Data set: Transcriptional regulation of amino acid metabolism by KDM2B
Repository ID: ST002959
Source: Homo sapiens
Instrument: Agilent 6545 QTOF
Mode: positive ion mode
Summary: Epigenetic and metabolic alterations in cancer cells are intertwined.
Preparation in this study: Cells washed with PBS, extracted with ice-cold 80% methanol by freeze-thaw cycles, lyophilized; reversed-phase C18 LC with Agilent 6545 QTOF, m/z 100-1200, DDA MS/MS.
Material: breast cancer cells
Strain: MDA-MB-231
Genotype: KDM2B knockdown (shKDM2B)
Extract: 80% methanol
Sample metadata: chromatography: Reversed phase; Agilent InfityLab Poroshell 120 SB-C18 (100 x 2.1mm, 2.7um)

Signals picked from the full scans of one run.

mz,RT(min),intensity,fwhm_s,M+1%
408.258,11.91,1.8e5,8,21
288.216,11.92,2.8e5,16,-
316.247,11.92,2.7e5,12,-
271.190,11.92,1.8e5,13,-
218.174,11.92,1.6e5,8,-
379.821,11.93,8.4e5,4,56
589.777,11.93,3.9e5,4,55
387.837,11.93,3.7e5,4,47
163.075,11.93,3.5e5,7,-
201.148,11.93,3.2e5,6,-
449.311,11.93,2.7e5,4,-
215.164,11.93,2.5e5,6,-
417.285,11.93,2.0e5,4,-
153.127,11.93,1.7e5,19,-
178.122,11.93,1.5e5,5,-
204.159,11.93,1.4e5,8,-
447.333,11.93,1.4e5,4,-
246.169,11.94,1.8e5,4,-
260.185,11.96,2.9e5,6,-
331.205,11.99,4.7e5,6,-
340.222,11.99,3.9e5,5,-
231.149,12.00,2.5e5,4,-
522.254,12.00,2.2e5,5,25
416.813,12.00,2.1e5,11,-
288.195,12.00,1.9e5,14,-
837.531,12.01,2.3e5,5,57
419.770,12.01,1.9e5,4,-
185.164,12.01,1.7e5,12,-
466.200,12.02,1.5e5,9,31
191.106,12.04,4.1e5,4,-
996.532,12.04,1.5e5,5,-
135.080,12.05,1.0e6,6,-
107.049,12.05,8.5e5,5,-
996.134,12.05,1.5e5,5,-
214.179,12.06,1.1e6,5,17
239.127,12.06,5.6e5,15,-
125.986,12.06,3.7e5,345,-
213.196,12.06,3.5e5,8,-
158.154,12.06,3.2e5,5,-
259.237,12.06,2.5e5,6,-
996.331,12.06,1.7e5,5,-
253.106,12.07,8.4e5,4,16
284.185,12.07,3.5e5,8,-
363.808,12.07,1.9e5,4,-
528.180,12.07,1.8e5,5,28
409.280,12.09,2.7e5,4,-
437.311,12.09,2.0e5,4,-
395.301,12.09,1.4e5,5,43
365.309,12.12,8.9e5,5,45
483.220,12.12,3.6e5,4,30
278.195,12.12,1.7e5,4,-
197.164,12.13,1.3e6,6,12
389.337,12.13,3.3e5,6,53
261.169,12.13,1.7e5,4,-
306.191,12.14,4.9e5,5,13
334.221,12.14,2.6e5,7,14
289.164,12.14,1.7e5,5,-
223.096,12.15,1.2e6,5,16
716.456,12.15,3.9e5,4,43
276.180,12.15,2.6e5,11,-
217.122,12.17,2.6e5,4,-
157.122,12.18,6.0e5,6,-
139.111,12.18,4.7e5,7,12
203.127,12.18,2.1e5,6,-
169.085,12.18,1.8e5,11,-
364.258,12.18,1.5e5,3,-
251.138,12.20,2.6e5,5,-
500.184,12.20,1.7e5,4,-
261.253,12.21,9.7e5,4,-
181.038,12.21,5.3e5,253,-
394.808,12.21,4.4e5,5,46
531.502,12.21,1.6e5,74,34
198.185,12.22,2.9e5,6,-
186.221,12.22,2.7e5,5,-
192.138,12.24,1.0e6,4,-
236.221,12.24,9.6e5,6,12
257.174,12.24,5.6e5,5,-
288.216,12.24,5.5e5,5,18
243.159,12.24,4.3e5,5,-
208.190,12.24,3.6e5,6,-
356.278,12.24,2.4e5,5,-
234.205,12.24,1.7e5,4,-
274.201,12.25,2.9e5,7,-
183.149,12.26,4.5e5,6,11
384.294,12.26,2.0e5,12,23
158.012,12.27,9.1e5,340,-
270.217,12.27,1.9e5,6,-
181.049,12.28,1.4e6,4,-
150.026,12.28,1.9e5,3,-
266.138,12.28,1.8e5,5,-
229.143,12.28,1.6e5,9,-
163.039,12.30,1.1e6,4,-
202.216,12.31,9.3e5,4,16
203.106,12.31,1.8e5,4,-
296.184,12.32,1.1e6,4,17
368.775,12.32,3.6e5,5,48
213.196,12.34,1.1e6,5,13
234.170,12.34,1.1e6,5,-
245.174,12.34,8.3e5,5,-
217.143,12.34,4.4e5,5,-
